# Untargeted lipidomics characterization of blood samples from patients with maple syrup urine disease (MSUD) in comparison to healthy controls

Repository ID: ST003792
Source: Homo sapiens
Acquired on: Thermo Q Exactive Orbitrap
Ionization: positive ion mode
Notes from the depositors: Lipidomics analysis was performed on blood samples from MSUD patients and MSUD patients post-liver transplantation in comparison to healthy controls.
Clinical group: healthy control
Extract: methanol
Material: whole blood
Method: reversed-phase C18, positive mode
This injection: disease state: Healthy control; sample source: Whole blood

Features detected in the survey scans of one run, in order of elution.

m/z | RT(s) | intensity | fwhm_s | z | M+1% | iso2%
424.3638 | 254 | 2.4e4 | 38 | - | - | -
274.1650 | 254 | 2.2e4 | 25 | - | - | -
267.2564 | 254 | 2.2e4 | 30 | - | - | -
277.1282 | 254 | 2.1e4 | 38 | - | - | -
399.2509 | 254 | 2.1e4 | 35 | - | - | -
201.1125 | 254 | 2.0e4 | 31 | - | - | -
758.2221 | 254 | 2.0e4 | 7 | - | - | -
500.3884 | 254 | 2.0e4 | 20 | - | - | -
416.2155 | 254 | 2.0e4 | 28 | - | - | -
290.2693 | 254 | 2.0e4 | 22 | - | - | -
326.3057 | 254 | 1.9e4 | 17 | - | - | -
425.3626 | 254 | 1.8e4 | 22 | - | - | -
306.3005 | 254 | 1.8e4 | 12 | - | - | -
358.2414 | 255 | 1.0e5 | 67 | - | - | -
330.2100 | 255 | 9.3e4 | 67 | - | - | -
171.0654 | 255 | 2.1e4 | 39 | - | - | -
231.1230 | 255 | 2.1e4 | 26 | - | - | -
646.4540 | 255 | 2.1e4 | 56 | - | - | -
254.1753 | 255 | 2.0e4 | 33 | - | - | -
276.1445 | 255 | 1.9e4 | 20 | - | - | -
223.0969 | 255 | 1.9e4 | 9 | - | - | -
311.1044 | 255 | 1.9e4 | 17 | - | - | -
387.1807 | 255 | 1.8e4 | 12 | - | - | -
731.6065 | 257 | 4.8e4 | 18 | - | - | -
812.6140 | 257 | 3.4e4 | 20 | - | - | -
705.5838 | 257 | 2.9e4 | 34 | - | - | -
402.3578 | 257 | 2.4e4 | 35 | - | - | -
316.1943 | 258 | 3.0e4 | 56 | - | - | -
580.4176 | 258 | 2.1e4 | 17 | - | - | -
632.4375 | 258 | 2.1e4 | 25 | - | - | -
245.1384 | 258 | 1.9e4 | 30 | - | - | -
199.0968 | 259 | 2.5e4 | 63 | - | - | -
429.2406 | 262 | 8.0e4 | 67 | - | - | -
371.3255 | 262 | 5.1e4 | 20 | - | - | -
465.3197 | 262 | 3.1e4 | 63 | - | - | -
441.3725 | 262 | 2.6e4 | 22 | - | - | -
329.2471 | 262 | 2.5e4 | 22 | - | - | -
742.6195 | 262 | 2.4e4 | 39 | - | - | -
602.4284 | 262 | 2.3e4 | 24 | - | - | -
540.4472 | 262 | 2.2e4 | 56 | - | - | -
399.3577 | 262 | 2.1e4 | 7 | - | - | -
258.1336 | 263 | 2.7e4 | 56 | - | - | -
209.1175 | 263 | 2.6e4 | 64 | - | - | -
688.4986 | 263 | 1.9e4 | 16 | - | - | -
169.1055 | 263 | 1.7e4 | 8 | - | - | -
198.1127 | 265 | 2.1e4 | 12 | - | - | -
791.5926 | 266 | 2.8e4 | 62 | - | - | -
228.0198 | 266 | 1.9e4 | 10 | - | - | -
351.0019 | 267 | 3.0e4 | 69 | - | - | -
835.6188 | 267 | 2.3e4 | 50 | - | - | -
199.1886 | 267 | 1.9e4 | 14 | - | - | -
198.1491 | 268 | 6.8e4 | 101 | - | - | -
240.2333 | 268 | 4.9e4 | 69 | - | - | -
163.1694 | 268 | 3.1e4 | 35 | - | - | -
136.9404 | 268 | 2.4e4 | 41 | - | - | -
922.6679 | 268 | 2.2e4 | 35 | - | - | -
161.1538 | 268 | 2.0e4 | 26 | - | - | -
169.1225 | 268 | 1.8e4 | 12 | - | - | -
253.1803 | 270 | 2.0e4 | 31 | - | - | -
156.1022 | 270 | 1.8e4 | 8 | - | - | -
477.3698 | 271 | 3.5e4 | 64 | - | - | -
684.3972 | 271 | 2.3e4 | 58 | - | - | -
314.1470 | 271 | 2.3e4 | 26 | - | - | -
552.4848 | 271 | 2.1e4 | 12 | - | - | -
306.1550 | 271 | 2.1e4 | 42 | - | - | -
451.3616 | 271 | 1.9e4 | 14 | - | - | -
216.1597 | 271 | 1.9e4 | 13 | - | - | -
472.3572 | 272 | 8.6e4 | 56 | - | - | -
290.0818 | 272 | 6.0e4 | 76 | - | - | -
457.3207 | 272 | 3.6e4 | 46 | - | - | -
470.3505 | 272 | 2.6e4 | 20 | - | - | -
595.4977 | 272 | 2.5e4 | 60 | - | - | -
290.2692 | 272 | 2.3e4 | 13 | - | - | -
647.4581 | 272 | 2.1e4 | 14 | - | - | -
815.6311 | 272 | 2.0e4 | 30 | - | - | -
255.1957 | 272 | 2.0e4 | 14 | - | - | -
628.9591 | 272 | 1.9e4 | 12 | - | - | -
401.3413 | 272 | 1.8e4 | 10 | - | - | -
264.1726 | 272 | 1.8e4 | 8 | - | - | -
429.2898 | 274 | 5.8e4 | 46 | - | - | -
751.5637 | 274 | 3.9e4 | 46 | - | - | -
474.3807 | 274 | 2.9e4 | 62 | - | - | -
469.4055 | 274 | 2.8e4 | 42 | - | - | -
430.2443 | 274 | 2.6e4 | 60 | - | - | -
503.4160 | 274 | 2.5e4 | 30 | - | - | -
144.1749 | 274 | 2.2e4 | 24 | - | - | -
452.3951 | 274 | 2.2e4 | 24 | - | - | -
849.2919 | 274 | 2.1e4 | 49 | - | - | -
512.4165 | 274 | 2.1e4 | 12 | - | - | -
348.2019 | 274 | 1.8e4 | 16 | - | - | -
391.3111 | 274 | 1.7e4 | 12 | - | - | -
193.0067 | 275 | 2.2e4 | 59 | - | - | -
457.2716 | 275 | 1.8e4 | 9 | - | - | -
185.1538 | 275 | 1.7e4 | 18 | - | - | -
344.2259 | 276 | 1.2e5 | 66 | 1 | 27 | -
486.3728 | 276 | 6.6e4 | 55 | - | - | -
458.3411 | 276 | 6.5e4 | 58 | - | - | -
171.1572 | 276 | 2.8e4 | 67 | - | - | -
683.5500 | 276 | 2.6e4 | 59 | - | - | -
727.5764 | 276 | 2.4e4 | 62 | - | - | -
220.1698 | 276 | 2.0e4 | 12 | - | - | -
315.1229 | 276 | 2.0e4 | 10 | - | - | -
311.1043 | 276 | 1.9e4 | 12 | - | - | -
232.1735 | 276 | 1.8e4 | 8 | - | - | -
204.1233 | 276 | 1.6e4 | 13 | - | - | -
514.3770 | 278 | 3.4e4 | 60 | - | - | -
394.2229 | 278 | 3.2e4 | 62 | - | - | -
562.9299 | 278 | 2.2e4 | 26 | - | - | -
424.3639 | 278 | 2.1e4 | 18 | - | - | -
387.1810 | 278 | 2.1e4 | 14 | - | - | -
311.2947 | 278 | 1.9e4 | 18 | - | - | -
343.1543 | 279 | 2.5e4 | 62 | - | - | -
797.7425 | 279 | 2.3e4 | 12 | - | - | -
414.2703 | 279 | 2.3e4 | 29 | - | - | -
231.1231 | 279 | 2.2e4 | 9 | - | - | -
277.1281 | 279 | 2.0e4 | 13 | - | - | -
198.1127 | 279 | 1.9e4 | 8 | - | - | -
269.1753 | 279 | 1.7e4 | 8 | - | - | -
686.5575 | 280 | 3.4e4 | 62 | - | - | -
771.6029 | 280 | 2.4e4 | 55 | - | - | -
211.1807 | 280 | 1.9e4 | 24 | - | - | -
618.4214 | 280 | 1.8e4 | 8 | - | - | -
214.1440 | 282 | 1.2e5 | 87 | - | - | -
359.2445 | 282 | 3.0e4 | 60 | - | - | -
922.6680 | 282 | 2.3e4 | 7 | - | - | -
395.3566 | 282 | 2.2e4 | 26 | - | - | -
334.1863 | 282 | 2.2e4 | 31 | - | - | -
272.2586 | 282 | 1.9e4 | 17 | - | - | -
247.0509 | 283 | 7.5e4 | 73 | - | - | -
443.3054 | 283 | 5.7e4 | 51 | - | - | -
550.2178 | 283 | 1.9e4 | 10 | - | - | -
343.2958 | 284 | 1.7e5 | 59 | 1 | 20 | -
516.2091 | 284 | 9.1e4 | 66 | 1 | 34 | -
371.3260 | 284 | 5.1e4 | 9 | - | - | -
156.1497 | 284 | 4.0e4 | 68 | - | - | -
182.1422 | 284 | 2.9e4 | 12 | - | - | -
550.6291 | 284 | 2.8e4 | 54 | - | - | -
580.4172 | 284 | 2.6e4 | 16 | - | - | -
228.2099 | 284 | 2.1e4 | 12 | - | - | -
171.0653 | 284 | 2.0e4 | 7 | - | - | -
256.1845 | 286 | 1.3e5 | 33 | - | - | -
340.1243 | 286 | 1.0e5 | 9 | - | - | -
360.1504 | 286 | 9.8e4 | 7 | - | - | -
332.3315 | 286 | 9.4e4 | 8 | - | - | -
430.3895 | 286 | 7.0e4 | 18 | - | - | -
304.3002 | 286 | 6.7e4 | 8 | - | - | -
262.1502 | 286 | 6.2e4 | 42 | - | - | -
402.3580 | 286 | 4.8e4 | 8 | - | - | -
212.1970 | 286 | 3.8e4 | 20 | - | - | -
326.3784 | 286 | 3.6e4 | 37 | - | - | -
547.3611 | 286 | 3.2e4 | 34 | - | - | -
354.2768 | 286 | 3.1e4 | 60 | - | - | -
591.3879 | 286 | 3.0e4 | 41 | - | - | -
635.4133 | 286 | 2.9e4 | 8 | - | - | -
503.3349 | 286 | 2.7e4 | 33 | - | - | -
679.4391 | 286 | 2.6e4 | 9 | - | - | -
723.4659 | 286 | 2.1e4 | 5 | - | - | -
206.1026 | 286 | 2.1e4 | 24 | - | - | -
387.1370 | 286 | 2.0e4 | 13 | - | - | -
459.3085 | 286 | 1.8e4 | 14 | - | - | -
261.1812 | 287 | 2.6e5 | 7 | - | - | -
200.0597 | 287 | 2.6e5 | 5 | - | - | -
139.9881 | 287 | 2.2e5 | 5 | - | - | -
260.1173 | 287 | 2.0e5 | 5 | - | - | -
235.2383 | 287 | 1.9e5 | 5 | - | - | -
200.9969 | 287 | 1.6e5 | 5 | - | - | -
219.0907 | 287 | 1.5e5 | 7 | - | - | -
181.0147 | 287 | 1.5e5 | 7 | - | - | -
361.0535 | 287 | 1.3e5 | 8 | - | - | -
284.3315 | 287 | 1.1e5 | 7 | - | - | -
365.1060 | 287 | 1.1e5 | 7 | - | - | -
279.1483 | 287 | 1.1e5 | 7 | - | - | -
249.2539 | 287 | 9.5e4 | 5 | - | - | -
150.1280 | 287 | 7.9e4 | 9 | - | - | -
199.9993 | 287 | 7.6e4 | 7 | - | - | -
218.0325 | 287 | 7.5e4 | 5 | - | - | -
141.9836 | 287 | 7.3e4 | 5 | - | - | -
202.0927 | 287 | 7.3e4 | 12 | - | - | -
181.0287 | 287 | 6.4e4 | 5 | - | - | -
241.0864 | 287 | 6.3e4 | 7 | - | - | -
205.1108 | 287 | 6.0e4 | 5 | - | - | -
260.1544 | 287 | 6.0e4 | 5 | - | - | -
186.0798 | 287 | 5.6e4 | 5 | - | - | -
261.1550 | 287 | 5.3e4 | 7 | - | - | -
443.3347 | 287 | 5.2e4 | 7 | - | - | -
165.0512 | 287 | 4.9e4 | 5 | - | - | -
159.0191 | 287 | 4.1e4 | 5 | - | - | -
487.3616 | 287 | 3.5e4 | 7 | - | - | -
221.1235 | 287 | 3.3e4 | 5 | - | - | -
146.1541 | 287 | 3.1e4 | 59 | - | - | -
441.2979 | 287 | 2.4e4 | 31 | - | - | -
808.5846 | 287 | 2.4e4 | 9 | - | - | -
368.4256 | 288 | 1.1e5 | 9 | 1 | 22 | -
413.2666 | 288 | 8.6e4 | 71 | - | - | -
339.1403 | 288 | 8.0e4 | 7 | - | - | -
263.1344 | 288 | 7.5e4 | 7 | - | - | -
225.1085 | 288 | 7.4e4 | 5 | - | - | -
357.1474 | 288 | 6.1e4 | 5 | - | - | -
342.3371 | 288 | 6.0e4 | 8 | - | - | -
366.3371 | 288 | 4.8e4 | 9 | - | - | -
515.0084 | 288 | 3.4e4 | 39 | - | - | -
399.3088 | 288 | 3.2e4 | 5 | - | - | -
370.3684 | 288 | 3.0e4 | 5 | - | - | -
305.1574 | 288 | 2.9e4 | 8 | - | - | -
312.3628 | 288 | 2.8e4 | 5 | - | - | -
368.3528 | 288 | 2.6e4 | 7 | - | - | -
340.3942 | 288 | 2.6e4 | 5 | - | - | -
612.9854 | 288 | 2.5e4 | 8 | - | - | -
146.1654 | 289 | 2.6e5 | 5 | - | - | -
233.1499 | 289 | 1.2e5 | 4 | - | - | -
145.0974 | 289 | 1.2e5 | 4 | - | - | -
350.0157 | 289 | 1.2e5 | 7 | - | - | -
158.1654 | 289 | 1.1e5 | 7 | - | - | -
331.2095 | 289 | 1.0e5 | 12 | - | - | -
349.0182 | 289 | 8.2e4 | 10 | - | - | -
227.2236 | 289 | 5.7e4 | 5 | - | - | -
257.9332 | 289 | 5.2e4 | 4 | - | - | -
753.5626 | 289 | 3.7e4 | 8 | - | - | -
433.0052 | 289 | 3.5e4 | 72 | - | - | -
778.5746 | 289 | 2.3e4 | 7 | - | - | -
133.1338 | 291 | 4.6e4 | 5 | - | - | -
984.5582 | 292 | 3.7e4 | 7 | 1 | 47 | -
1367.9618 | 292 | 3.6e4 | 5 | - | - | -
1368.3610 | 292 | 3.0e4 | 5 | - | - | -
750.5412 | 292 | 1.9e4 | 5 | - | - | -
719.5415 | 292 | 1.8e4 | 8 | - | - | -
204.9134 | 292 | 1.5e4 | 5 | - | - | -
716.5234 | 292 | 1.3e4 | 8 | - | - | -
766.5391 | 293 | 1.9e4 | 5 | - | - | -
